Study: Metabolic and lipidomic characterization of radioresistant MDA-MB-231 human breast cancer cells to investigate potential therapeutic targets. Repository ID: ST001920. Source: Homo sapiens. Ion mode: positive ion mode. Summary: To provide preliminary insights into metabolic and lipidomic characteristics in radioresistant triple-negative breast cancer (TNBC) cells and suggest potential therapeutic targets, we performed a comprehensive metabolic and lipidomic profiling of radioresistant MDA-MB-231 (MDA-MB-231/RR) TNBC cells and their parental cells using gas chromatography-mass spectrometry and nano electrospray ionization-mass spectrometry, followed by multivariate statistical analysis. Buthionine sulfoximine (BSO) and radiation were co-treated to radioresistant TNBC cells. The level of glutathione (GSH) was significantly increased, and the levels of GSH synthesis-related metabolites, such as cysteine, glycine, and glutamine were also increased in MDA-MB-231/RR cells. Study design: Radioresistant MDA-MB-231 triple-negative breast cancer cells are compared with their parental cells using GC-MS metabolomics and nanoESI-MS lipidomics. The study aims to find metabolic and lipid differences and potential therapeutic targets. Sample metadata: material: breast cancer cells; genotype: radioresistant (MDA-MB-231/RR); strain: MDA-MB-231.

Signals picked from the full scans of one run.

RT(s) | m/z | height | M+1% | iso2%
106 | 816.8 | 3.0e4 | - | -
107 | 774.7 | 3.3e4 | - | -
107 | 641.1 | 2.6e4 | - | -
107 | 1035.4 | 2.4e4 | - | -
107 | 616.4 | 2.1e4 | - | -
107 | 792.5 | 2.1e4 | - | -
107 | 595.9 | 2.1e4 | - | -
107 | 809.5 | 2.0e4 | - | -
107 | 586.1 | 3.1e4 | - | -
107 | 796.3 | 2.4e4 | - | -
107 | 813.5 | 2.2e4 | - | -
107 | 687.1 | 2.1e4 | - | -
107 | 639.2 | 2.0e4 | - | -
107 | 746.5 | 4.0e4 | - | -
107 | 592.9 | 4.2e4 | - | -
107 | 532.2 | 3.3e4 | - | -
107 | 586.0 | 3.0e4 | - | -
107 | 896.7 | 3.0e4 | - | -
107 | 790.5 | 2.8e4 | 53 | -
107 | 625.1 | 2.6e4 | - | -
107 | 614.8 | 2.3e4 | - | -
107 | 1023.9 | 2.3e4 | - | -
107 | 1034.7 | 2.5e4 | - | -
107 | 772.8 | 2.5e4 | - | -
107 | 563.9 | 2.4e4 | - | -
107 | 1015.7 | 2.2e4 | - | -
107 | 823.2 | 2.1e4 | - | -
107 | 720.6 | 3.2e4 | 42 | -
107 | 719.9 | 2.4e4 | - | -
107 | 685.1 | 2.1e4 | - | -
107 | 1042.2 | 2.1e4 | - | -
107 | 585.3 | 4.0e4 | - | -
107 | 985.5 | 3.6e4 | 51 | -
107 | 598.8 | 2.4e4 | - | -
107 | 792.2 | 2.3e4 | - | -
107 | 607.2 | 2.2e4 | - | -
107 | 815.1 | 3.2e4 | - | -
107 | 576.7 | 3.0e4 | - | -
107 | 799.1 | 2.8e4 | - | -
107 | 821.0 | 2.7e4 | 67 | -
